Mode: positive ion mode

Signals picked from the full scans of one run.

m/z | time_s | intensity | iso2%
620.604 | 904 | 2.1e1 | -
494.808 | 904 | 1.9e1 | -
111.692 | 904 | 8.1e0 | -
494.487 | 905 | 2.4e1 | -
102.130 | 905 | 1.6e1 | -
607.603 | 905 | 1.2e1 | -
514.528 | 905 | 1.0e1 | -
109.521 | 905 | 9.7e0 | -
631.638 | 905 | 6.1e0 | -
270.284 | 905 | 5.1e0 | -
114.019 | 906 | 2.7e1 | -
313.283 | 906 | 2.7e1 | -
117.966 | 906 | 2.5e1 | -
690.678 | 906 | 1.2e1 | -
562.534 | 906 | 2.4e1 | -
188.985 | 906 | 1.3e1 | -
656.630 | 906 | 1.3e1 | -
504.462 | 906 | 1.1e1 | -
550.539 | 907 | 2.4e1 | -
497.503 | 907 | 1.4e1 | -
256.919 | 907 | 3.2e1 | -
286.913 | 907 | 2.2e1 | -
582.601 | 907 | 2.2e1 | -
103.963 | 907 | 1.5e1 | -
537.532 | 907 | 1.4e1 | -
102.510 | 907 | 1.4e1 | -
564.561 | 908 | 2.2e1 | -
551.532 | 908 | 1.5e1 | -
158.979 | 908 | 1.4e1 | -
519.482 | 908 | 1.1e1 | -
111.281 | 908 | 7.3e0 | -
687.628 | 908 | 7.3e0 | -
245.885 | 908 | 4.4e1 | -
580.583 | 908 | 3.6e1 | -
508.499 | 908 | 3.3e1 | -
632.627 | 908 | 2.6e1 | -
125.975 | 908 | 1.6e1 | -
715.205 | 908 | 1.5e1 | -
694.733 | 908 | 1.1e1 | -
591.563 | 908 | 1.0e1 | -
702.709 | 908 | 9.1e0 | -
111.717 | 908 | 6.2e0 | -
536.517 | 909 | 3.3e1 | -
644.618 | 909 | 2.0e1 | -
560.539 | 909 | 2.0e1 | -
643.601 | 909 | 1.3e1 | -
131.533 | 909 | 9.1e0 | -
442.454 | 909 | 8.1e0 | -
552.561 | 909 | 3.2e1 | -
494.822 | 909 | 2.4e1 | -
636.650 | 909 | 2.3e1 | -
539.541 | 909 | 1.8e1 | -
111.908 | 909 | 1.2e1 | -
514.540 | 909 | 8.1e0 | -
145.959 | 910 | 4.3e1 | -
548.530 | 910 | 3.3e1 | -
574.539 | 910 | 2.4e1 | -
646.624 | 910 | 2.1e1 | -
600.562 | 910 | 1.9e1 | -
510.502 | 910 | 3.0e1 | -
640.582 | 910 | 1.2e1 | -
637.324 | 910 | 1.1e1 | -
102.101 | 910 | 8.4e0 | -
111.282 | 910 | 8.1e0 | -
284.921 | 911 | 4.7e1 | -
520.489 | 911 | 2.7e1 | -
663.654 | 911 | 2.0e1 | -
313.918 | 911 | 2.0e1 | -
100.962 | 911 | 1.9e1 | -
224.999 | 911 | 1.4e1 | -
661.687 | 911 | 1.1e1 | -
505.279 | 911 | 6.1e0 | -
165.998 | 911 | 3.8e1 | -
594.597 | 911 | 3.3e1 | -
102.133 | 911 | 2.0e1 | -
638.682 | 911 | 1.8e1 | -
579.555 | 911 | 1.7e1 | -
112.973 | 911 | 1.7e1 | -
185.988 | 911 | 1.6e1 | -
553.544 | 911 | 1.3e1 | -
605.581 | 911 | 1.3e1 | -
674.663 | 911 | 1.2e1 | -
110.022 | 912 | 3.7e1 | -
608.624 | 912 | 3.0e1 | -
137.971 | 912 | 2.5e1 | -
648.658 | 912 | 2.0e1 | -
113.522 | 912 | 1.9e1 | -
516.442 | 912 | 7.1e0 | -
534.509 | 912 | 3.3e1 | -
167.995 | 912 | 1.5e1 | -
304.902 | 912 | 1.1e1 | -
578.579 | 913 | 3.7e1 | -
610.641 | 913 | 1.9e1 | -
514.551 | 913 | 1.3e1 | -
533.480 | 913 | 9.1e0 | -
928.252 | 913 | 9.1e0 | -
516.458 | 913 | 8.2e0 | -
536.525 | 913 | 3.7e1 | -
338.353 | 913 | 2.4e1 | -
577.565 | 913 | 2.1e1 | -
623.643 | 913 | 1.6e1 | -
686.650 | 913 | 1.6e1 | -
510.419 | 913 | 1.2e1 | -
256.918 | 914 | 2.4e1 | -
651.675 | 914 | 1.9e1 | -
535.498 | 914 | 1.5e1 | -
617.590 | 914 | 1.4e1 | -
470.473 | 914 | 1.1e1 | -
564.556 | 914 | 3.6e1 | -
100.960 | 914 | 1.4e1 | -
570.487 | 914 | 1.4e1 | -
103.971 | 914 | 1.2e1 | -
562.542 | 915 | 3.9e1 | -
588.564 | 915 | 2.9e1 | -
498.514 | 915 | 2.1e1 | -
658.631 | 915 | 1.8e1 | -
642.581 | 915 | 1.5e1 | -
483.469 | 915 | 1.1e1 | -
125.980 | 915 | 1.1e1 | -
687.641 | 915 | 6.1e0 | -
101.512 | 915 | 4.5e1 | -
510.504 | 915 | 3.5e1 | -
113.968 | 915 | 2.6e1 | -
634.621 | 915 | 2.4e1 | -
630.597 | 915 | 2.3e1 | -
185.992 | 915 | 2.0e1 | -
532.495 | 915 | 1.9e1 | -
664.642 | 915 | 1.7e1 | -
602.568 | 915 | 1.7e1 | -
509.505 | 915 | 1.2e1 | -
555.588 | 915 | 1.1e1 | -
682.637 | 915 | 1.0e1 | -
450.400 | 915 | 8.1e0 | -
245.889 | 916 | 4.5e1 | -
608.611 | 916 | 3.5e1 | -
620.618 | 916 | 2.7e1 | -
520.498 | 916 | 2.7e1 | -
565.561 | 916 | 2.5e1 | -
715.201 | 916 | 1.8e1 | -
690.674 | 916 | 1.5e1 | -
480.458 | 916 | 1.5e1 | -
673.628 | 916 | 1.2e1 | -
124.968 | 916 | 9.1e0 | -
142.996 | 917 | 3.5e1 | -
512.522 | 917 | 3.2e1 | -
568.592 | 917 | 2.7e1 | -
157.091 | 917 | 9.1e0 | -
146.984 | 917 | 2.8e1 | -
618.600 | 917 | 2.7e1 | -
660.636 | 917 | 1.9e1 | -
549.530 | 917 | 1.8e1 | -
470.476 | 917 | 1.8e1 | -
492.468 | 917 | 1.6e1 | -
341.908 | 917 | 1.3e1 | -
110.959 | 917 | 1.0e1 | -
683.625 | 917 | 7.0e0 | -
560.527 | 918 | 3.1e1 | -
102.131 | 918 | 1.9e1 | -
507.489 | 918 | 1.4e1 | -
576.555 | 918 | 3.5e1 | -
506.479 | 918 | 1.9e1 | -
688.685 | 918 | 1.4e1 | -
101.012 | 919 | 3.4e1 | -
552.564 | 919 | 3.4e1 | -
596.611 | 919 | 3.2e1 | -
453.789 | 919 | 2.6e1 | -
482.484 | 919 | 2.5e1 | -
715.196 | 919 | 1.9e1 | -
927.256 | 919 | 1.8e1 | -
692.697 | 919 | 1.3e1 | -
519.469 | 919 | 1.0e1 | -
550.538 | 920 | 4.5e1 | -
524.526 | 920 | 3.9e1 | -
582.586 | 920 | 2.9e1 | -
674.669 | 920 | 2.5e1 | -
523.513 | 920 | 2.2e1 | -
137.968 | 920 | 1.9e1 | -
522.508 | 920 | 3.7e1 | -
648.651 | 920 | 2.8e1 | -
601.556 | 920 | 1.3e1 | -
597.635 | 920 | 1.2e1 | -
172.987 | 920 | 8.1e0 | -
576.548 | 921 | 4.1e1 | -
548.517 | 921 | 3.7e1 | -
608.630 | 921 | 3.5e1 | -
102.129 | 921 | 1.3e1 | -
171.152 | 921 | 9.1e0 | -
562.534 | 921 | 3.5e1 | -
165.999 | 921 | 3.4e1 | -
494.484 | 921 | 2.5e1 | -
589.562 | 921 | 2.4e1 | -
167.990 | 921 | 1.3e1 | -
284.918 | 922 | 4.2e1 | -
538.542 | 922 | 3.6e1 | -
540.554 | 922 | 3.5e1 | -
241.889 | 922 | 2.6e1 | -
537.517 | 922 | 2.1e1 | -
616.581 | 922 | 1.9e1 | -
637.649 | 922 | 1.7e1 | -
527.537 | 922 | 1.5e1 | -
